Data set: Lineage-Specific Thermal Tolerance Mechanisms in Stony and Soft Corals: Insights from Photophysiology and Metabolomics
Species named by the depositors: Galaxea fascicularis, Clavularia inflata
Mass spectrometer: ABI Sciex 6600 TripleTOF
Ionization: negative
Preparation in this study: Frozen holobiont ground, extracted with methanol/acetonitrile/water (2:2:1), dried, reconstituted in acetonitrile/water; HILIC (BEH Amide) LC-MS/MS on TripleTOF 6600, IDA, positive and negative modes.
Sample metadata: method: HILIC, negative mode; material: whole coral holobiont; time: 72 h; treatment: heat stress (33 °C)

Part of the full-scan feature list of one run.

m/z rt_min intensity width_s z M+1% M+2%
587.304 2.12 2.0e3 3 - - -
257.076 2.12 1.9e3 6 - - -
923.555 2.13 1.2e4 10 1 55 -
895.522 2.13 1.0e4 9 1 51 -
945.525 2.13 4.2e3 10 1 56 -
317.051 2.13 4.0e3 13 - - -
717.258 2.13 2.9e3 5 - - -
914.559 2.13 2.8e3 7 - - -
926.572 2.13 2.6e3 13 - - -
609.293 2.13 2.5e3 6 - - -
337.164 2.13 1.9e3 10 - - -
462.295 2.14 1.5e4 33 1 28 -
635.363 2.14 6.4e3 5 1 31 -
970.536 2.14 4.9e3 3 - - -
893.512 2.14 3.1e3 7 - - -
596.331 2.14 2.8e3 11 - - -
964.572 2.14 2.7e3 4 - - -
1009.588 2.14 2.7e3 5 - - -
820.588 2.14 2.7e3 3 - - -
232.984 2.14 2.4e3 10 - - -
943.529 2.14 2.3e3 7 - - -
315.195 2.14 1.9e3 3 - - -
590.278 2.14 1.8e3 5 - - -
1043.538 2.15 3.2e4 7 1 71 36
165.055 2.15 1.3e4 9 - - -
627.281 2.15 1.2e4 9 1 45 22
623.353 2.15 6.4e3 11 1 32 -
579.250 2.15 5.0e3 8 - - -
862.608 2.15 4.1e3 6 - - -
841.594 2.15 4.0e3 5 - - -
968.521 2.15 3.9e3 11 - - -
912.557 2.15 2.8e3 4 - - -
908.581 2.15 2.6e3 3 - - -
267.147 2.15 1.9e3 6 - - -
478.290 2.15 1.8e3 6 - - -
791.565 2.16 2.3e4 6 1 57 -
789.548 2.16 1.2e4 5 - - -
622.373 2.16 1.1e4 10 - - -
933.570 2.16 9.8e3 3 - - -
834.576 2.16 6.8e3 9 - - -
983.569 2.16 5.7e3 5 1 60 -
965.566 2.16 3.6e3 4 - - -
147.044 2.16 3.6e3 8 - - -
604.257 2.16 3.4e3 9 - - -
805.557 2.16 3.3e3 7 - - -
717.265 2.16 3.3e3 7 - - -
787.531 2.16 2.5e3 4 - - -
815.563 2.16 2.4e3 3 - - -
239.061 2.16 2.3e3 23 - - -
549.276 2.16 2.2e3 9 - - -
289.178 2.16 1.8e3 9 - - -
377.231 2.17 3.0e4 13 1 22 -
390.153 2.17 1.7e4 9 1 20 -
265.110 2.17 9.2e3 8 1 19 -
606.272 2.17 4.0e3 8 - - -
544.280 2.17 3.2e3 10 - - -
763.534 2.19 2.8e4 5 1 61 26
277.107 2.19 7.4e3 10 1 31 -
807.488 2.19 3.1e3 7 1 71 -
706.282 2.19 2.6e3 6 - - -
347.136 2.19 2.3e3 8 - - -
761.518 2.20 8.3e3 5 1 68 -
603.291 2.20 1.9e3 4 - - -
577.242 2.21 1.8e4 7 1 30 -
601.263 2.21 5.6e3 14 1 34 -
709.284 2.21 4.5e3 5 - - -
242.175 2.21 3.6e3 4 - - -
637.281 2.21 2.7e3 7 - - -
305.174 2.21 2.6e3 15 - - -
1004.566 2.21 2.6e3 7 - - -
863.545 2.21 2.5e3 5 - - -
670.206 2.21 2.3e3 3 - - -
955.539 2.22 1.9e4 6 1 59 -
1015.557 2.22 1.4e4 5 - - -
939.561 2.22 1.2e4 4 1 63 -
968.713 2.22 1.2e4 5 1 63 43
543.276 2.22 1.2e4 10 - - -
793.573 2.22 7.3e3 9 - - -
1022.559 2.22 5.6e3 8 - - -
907.559 2.22 5.1e3 5 - - -
1046.572 2.22 3.2e3 3 - - -
835.522 2.22 3.2e3 7 - - -
638.363 2.22 2.9e3 3 - - -
268.085 2.22 2.0e3 8 - - -
582.378 2.22 1.7e3 7 - - -
353.231 2.23 1.9e4 23 1 20 -
934.583 2.23 1.1e4 6 1 55 -
916.581 2.23 4.3e3 6 - - -
545.285 2.23 2.3e3 22 - - -
767.563 2.23 2.0e3 3 - - -
387.087 2.23 2.0e3 10 - - -
218.066 2.23 1.7e3 3 - - -
309.133 2.24 1.6e4 20 1 18 -
907.571 2.24 7.0e3 3 - - -
848.578 2.24 5.1e3 6 1 47 -
924.649 2.24 3.9e3 10 - - -
230.139 2.24 2.1e3 4 - - -
532.383 2.24 1.9e3 3 - - -
733.508 2.24 1.8e3 6 - - -
581.291 2.24 1.8e3 6 - - -
774.538 2.25 2.6e4 4 1 54 -
171.102 2.25 1.9e4 19 1 9 -
921.554 2.25 1.5e4 16 1 79 -
800.540 2.25 1.3e4 3 - - -
885.633 2.25 5.6e3 8 1 67 -
876.607 2.25 5.2e3 6 - - -
762.534 2.25 3.9e3 3 - - -
920.629 2.25 2.9e3 6 - - -
850.464 2.25 2.7e3 4 - - -
892.601 2.26 2.8e4 5 1 54 -
904.587 2.26 1.6e4 4 1 51 -
535.300 2.26 1.5e4 11 1 27 -
822.562 2.26 1.5e4 8 1 53 -
942.571 2.26 8.3e3 6 1 67 -
274.092 2.26 7.0e3 14 - - -
941.567 2.26 6.2e3 5 - - -
758.494 2.26 5.3e3 5 1 44 -
835.582 2.26 5.2e3 10 - - -
837.596 2.26 5.0e3 6 - - -
748.147 2.26 4.9e3 6 1 46 -
862.571 2.26 4.8e3 5 - - -
772.518 2.26 4.1e3 4 - - -
890.586 2.26 4.0e3 5 - - -
983.618 2.26 2.3e3 6 - - -
928.585 2.27 6.9e3 4 1 56 -
610.331 2.27 6.3e3 4 - - -
805.594 2.27 5.1e3 5 - - -
508.300 2.27 4.2e3 4 - - -
746.138 2.27 4.1e3 4 1 43 -
575.249 2.27 3.5e3 13 - - -
851.895 2.27 2.0e3 4 - - -
159.029 2.27 1.9e3 12 - - -
894.613 2.28 2.3e4 6 1 55 -
914.537 2.28 1.4e4 7 1 57 28
913.550 2.28 1.1e4 8 - - -
837.583 2.28 6.7e3 8 - - -
899.621 2.28 6.6e3 6 - - -
955.595 2.28 4.1e3 5 - - -
785.507 2.28 3.8e3 4 - - -
745.489 2.28 3.1e3 3 - - -
849.886 2.28 1.9e3 4 - - -
621.380 2.29 2.7e4 27 - - -
734.508 2.29 2.1e4 4 1 54 -
902.571 2.29 1.5e4 4 1 51 -
720.207 2.29 1.4e4 4 1 38 15
791.541 2.29 7.4e3 3 - - -
900.564 2.29 6.9e3 4 1 41 -
707.497 2.29 6.4e3 8 - - -
822.430 2.29 5.9e3 4 1 46 -
872.585 2.29 5.7e3 6 - - -
740.502 2.29 5.5e3 3 - - -
899.609 2.29 5.2e3 12 - - -
709.509 2.29 4.2e3 10 1 46 -
1010.582 2.29 3.2e3 4 - - -
949.553 2.29 2.9e3 4 - - -
636.418 2.29 2.6e3 4 - - -
885.487 2.29 2.5e3 3 - - -
718.478 2.29 2.4e3 4 - - -
560.301 2.29 2.2e3 12 - - -
820.417 2.29 2.1e3 4 - - -
968.591 2.29 2.0e3 4 - - -
788.520 2.30 3.2e4 4 1 48 -
283.128 2.30 1.3e4 12 1 14 -
900.555 2.30 9.2e3 6 1 31 -
836.566 2.30 8.8e3 7 - - -
912.536 2.30 8.8e3 8 - - -
809.576 2.30 7.7e3 6 - - -
911.565 2.30 7.6e3 8 - - -
681.480 2.30 5.7e3 6 1 49 -
708.497 2.30 5.5e3 5 - - -
718.197 2.30 5.4e3 3 1 43 -
896.529 2.30 5.3e3 5 - - -
619.369 2.30 5.0e3 4 - - -
823.955 2.30 4.7e3 6 - - -
750.157 2.30 2.1e3 3 - - -
719.476 2.30 1.9e3 4 - - -
1071.650 2.30 1.7e3 4 - - -
811.557 2.31 1.9e4 6 - - -
871.596 2.31 1.1e4 6 - - -
730.462 2.31 9.1e3 4 - - -
705.483 2.31 3.6e3 8 1 70 -
821.947 2.31 3.4e3 3 - - -
967.558 2.31 2.5e3 4 - - -
267.071 2.31 2.3e3 12 - - -
926.635 2.31 1.9e3 4 - - -
841.577 2.32 3.1e4 4 - - -
810.561 2.32 2.2e4 6 - - -
738.528 2.32 1.4e4 4 - - -
767.528 2.32 9.9e3 10 - - -
694.476 2.32 5.8e3 4 1 47 -
769.551 2.32 5.3e3 3 - - -
906.578 2.32 5.0e3 4 - - -
679.467 2.32 4.9e3 3 1 31 -
265.117 2.32 4.7e3 8 - - -
944.583 2.32 2.5e3 7 - - -
683.552 2.32 2.5e3 4 - - -
452.201 2.32 1.9e3 14 - - -
628.429 2.33 1.1e4 8 1 44 -
872.624 2.33 9.8e3 4 - - -
197.030 2.33 5.9e3 13 - - -
762.511 2.33 5.6e3 3 - - -
969.565 2.33 5.4e3 7 - - -
884.628 2.33 4.5e3 4 - - -
696.492 2.33 4.0e3 4 - - -
237.086 2.33 2.9e3 20 - - -
522.285 2.33 2.4e3 8 - - -
242.064 2.33 1.8e3 6 - - -
656.471 2.33 1.7e3 7 - - -
477.272 2.33 1.7e3 6 - - -
593.353 2.34 1.2e4 4 - - -
740.514 2.34 1.2e4 4 1 41 -
521.284 2.34 9.3e3 10 1 27 -
671.508 2.34 8.6e3 11 1 43 -
808.583 2.34 8.2e3 6 - - -
594.359 2.34 8.1e3 8 1 28 -
698.513 2.34 6.3e3 4 1 49 -
641.498 2.34 6.3e3 7 1 40 -
408.175 2.34 5.8e3 15 1 23 -
756.581 2.34 4.7e3 5 - - -
700.521 2.34 4.7e3 4 1 42 -
874.602 2.34 4.3e3 5 - - -
886.617 2.34 3.8e3 7 1 55 -
901.620 2.34 3.3e3 3 - - -
782.534 2.34 3.3e3 5 - - -
112.040 2.34 3.2e3 7 - - -
347.134 2.34 3.1e3 7 - - -
655.479 2.34 2.5e3 12 - - -
327.154 2.34 2.1e3 11 - - -
234.087 2.34 2.1e3 6 - - -
771.566 2.34 1.8e3 3 - - -
527.251 2.36 2.7e4 9 1 29 11
613.226 2.36 1.5e4 4 1 54 31
646.441 2.36 1.3e4 7 1 36 -
483.268 2.36 1.1e4 13 - - -
618.409 2.36 1.0e4 8 - - -
600.399 2.36 9.8e3 9 1 34 19
728.551 2.36 7.3e3 4 1 20 -
245.092 2.36 6.4e3 12 - - -
742.530 2.36 6.2e3 3 - - -
673.488 2.36 5.9e3 6 1 48 -
945.526 2.36 5.7e3 4 1 56 -
770.553 2.36 4.9e3 4 - - -
669.494 2.36 4.7e3 3 - - -
269.112 2.36 4.7e3 6 - - -
737.492 2.36 4.6e3 3 - - -
730.568 2.36 4.5e3 4 - - -
158.081 2.36 3.7e3 12 - - -
373.070 2.36 3.1e3 20 - - -
655.516 2.36 2.9e3 4 - - -
479.275 2.36 2.8e3 16 - - -
466.316 2.36 2.6e3 6 - - -
267.097 2.36 2.5e3 10 - - -
849.588 2.36 2.4e3 4 - - -
732.485 2.36 2.3e3 5 - - -
644.420 2.36 1.8e3 4 - - -
821.568 2.37 1.3e4 4 - - -
702.454 2.37 9.4e3 7 1 38 23
559.295 2.37 8.5e3 14 - - -
789.544 2.37 6.5e3 4 - - -
630.445 2.37 4.2e3 8 - - -
60.017 2.37 2.9e3 38 - - -
395.168 2.37 2.3e3 15 - - -
394.158 2.37 1.8e3 5 - - -
695.197 2.37 1.7e3 3 - - -
541.261 2.38 1.6e4 6 1 25 -
762.556 2.38 1.3e4 2 - - -
494.320 2.38 7.5e3 3 - - -
702.538 2.38 2.4e3 3 - - -
912.566 2.38 2.0e3 5 - - -
784.544 2.39 1.3e4 6 1 53 -
766.526 2.39 1.2e4 4 - - -
670.209 2.39 7.3e3 6 - - -
608.182 2.39 6.3e3 10 - - -
604.257 2.39 6.1e3 5 1 30 -
716.518 2.39 4.3e3 3 - - -
174.042 2.39 2.4e3 24 - - -
430.132 2.40 1.5e4 6 1 24 -
582.373 2.40 1.1e4 9 1 31 -
622.381 2.40 9.8e3 16 - - -
648.457 2.40 6.8e3 6 1 30 -
1147.582 2.40 5.1e3 5 1 89 62
606.271 2.40 4.4e3 3 - - -
619.412 2.40 3.8e3 8 - - -
131.071 2.40 2.8e3 5 - - -
629.283 2.40 2.6e3 5 - - -
122.975 2.40 1.7e3 6 - - -
770.495 2.41 1.3e4 4 - - -
762.529 2.41 1.2e4 3 - - -
493.128 2.41 1.0e4 4 - - -
141.017 2.41 5.2e3 10 - - -
305.087 2.41 4.8e3 5 - - -
623.359 2.41 4.5e3 6 - - -
236.991 2.41 4.4e3 6 - - -
257.045 2.41 3.2e3 4 - - -
174.993 2.41 3.1e3 6 - - -
626.343 2.41 2.4e3 21 - - -
737.514 2.41 2.2e3 3 - - -
606.359 2.41 2.0e3 4 - - -
497.286 2.41 1.9e3 10 - - -
615.532 2.41 1.8e3 3 - - -
217.002 2.42 2.7e4 10 1 10 -
242.069 2.42 1.2e4 6 - - -
194.048 2.42 8.7e3 5 - - -
876.601 2.42 6.2e3 3 - - -
161.968 2.42 4.7e3 15 - - -
254.069 2.43 3.1e4 6 1 11 -
627.280 2.43 1.7e4 7 1 38 -
859.589 2.43 1.5e4 5 - - -
587.502 2.43 9.0e3 4 1 37 -
812.570 2.43 7.1e3 3 - - -
750.336 2.43 5.4e3 6 1 34 -
738.336 2.43 5.3e3 6 1 32 -
637.277 2.43 4.6e3 6 - - -
1099.580 2.43 3.5e3 5 1 71 -
740.499 2.43 3.4e3 4 - - -
890.583 2.43 3.3e3 5 - - -
124.991 2.43 2.8e3 6 - - -
484.272 2.43 2.8e3 13 - - -
983.568 2.44 2.7e4 7 1 59 31
351.216 2.44 2.4e4 15 1 19 -
774.522 2.44 2.0e4 8 1 45 -
699.356 2.44 1.5e4 8 1 34 -
627.206 2.44 1.4e4 3 1 48 36
509.285 2.44 1.2e4 5 1 25 -
1009.582 2.44 1.1e4 5 1 62 23
577.242 2.44 8.8e3 8 1 22 -
790.608 2.44 7.8e3 3 - - -
673.339 2.44 6.7e3 10 - - -
1072.582 2.44 6.7e3 5 1 80 -
141.055 2.44 5.6e3 6 - - -
202.027 2.44 5.3e3 13 - - -
559.468 2.44 4.7e3 5 - - -
1039.544 2.44 4.6e3 5 1 73 -
203.023 2.44 4.6e3 13 - - -
149.045 2.44 3.9e3 7 - - -
762.579 2.44 3.7e3 3 - - -
259.014 2.44 2.9e3 11 - - -
1120.532 2.44 2.6e3 4 - - -
397.125 2.44 2.3e3 8 - - -
657.235 2.44 2.3e3 6 - - -
1032.550 2.44 2.3e3 7 - - -
585.484 2.44 2.2e3 3 - - -
96.960 2.44 2.1e3 6 - - -
726.520 2.44 2.0e3 3 - - -
962.666 2.44 1.9e3 4 - - -
182.046 2.45 1.2e4 8 - - -
964.678 2.45 1.2e4 4 1 36 -
848.565 2.45 9.7e3 4 1 52 -
1029.572 2.45 7.0e3 7 1 62 -
568.395 2.45 6.6e3 8 1 29 -
579.252 2.45 5.7e3 8 - - -
978.661 2.45 5.6e3 4 - - -
819.569 2.45 4.7e3 6 - - -
226.033 2.45 3.2e3 6 - - -
123.901 2.45 2.5e3 10 - - -
326.204 2.45 2.2e3 18 - - -
760.567 2.45 1.9e3 3 - - -
619.282 2.45 1.9e3 9 - - -
1043.588 2.46 2.4e4 7 1 67 -
862.609 2.46 2.1e4 6 1 54 -
1069.602 2.46 9.6e3 6 1 65 39
1003.557 2.46 9.3e3 9 1 86 -
173.008 2.46 7.4e3 29 - - -
803.554 2.46 6.6e3 3 - - -
1176.581 2.46 5.6e3 4 1 60 -
507.439 2.46 4.7e3 5 - - -
337.121 2.46 4.4e3 8 - - -
940.636 2.46 4.4e3 3 - - -
228.993 2.46 4.2e3 20 - - -
383.203 2.46 3.1e3 14 - - -
554.343 2.46 2.9e3 11 - - -
801.535 2.46 2.4e3 5 - - -
1150.569 2.46 2.2e3 4 - - -
407.203 2.46 2.2e3 15 - - -
657.244 2.46 2.0e3 7 - - -
387.191 2.46 1.7e3 5 - - -
466.109 2.47 2.7e4 5 1 21 32
226.995 2.47 1.2e4 19 - - -
230.025 2.47 9.5e3 4 - - -
1188.581 2.47 6.8e3 4 1 53 62
950.630 2.47 6.2e3 4 1 57 -
716.446 2.47 6.2e3 3 - - -
701.163 2.47 3.5e3 3 - - -
232.022 2.47 3.5e3 4 - - -
333.119 2.47 2.7e3 4 - - -
303.137 2.47 2.4e3 12 - - -
378.994 2.47 2.4e3 5 - - -
208.985 2.47 1.7e3 18 - - -
912.604 2.48 2.2e4 3 1 51 47
804.540 2.48 2.2e4 4 1 43 -
495.438 2.48 9.9e3 5 1 33 -
698.552 2.48 7.8e3 4 1 45 -
926.580 2.48 6.5e3 3 - - -
365.194 2.48 6.4e3 19 - - -
381.189 2.48 5.7e3 12 - - -
593.233 2.48 4.0e3 11 - - -
1002.559 2.48 3.8e3 6 - - -
226.012 2.48 3.4e3 8 - - -
710.550 2.48 3.2e3 4 - - -
1084.554 2.48 3.0e3 7 1 48 -
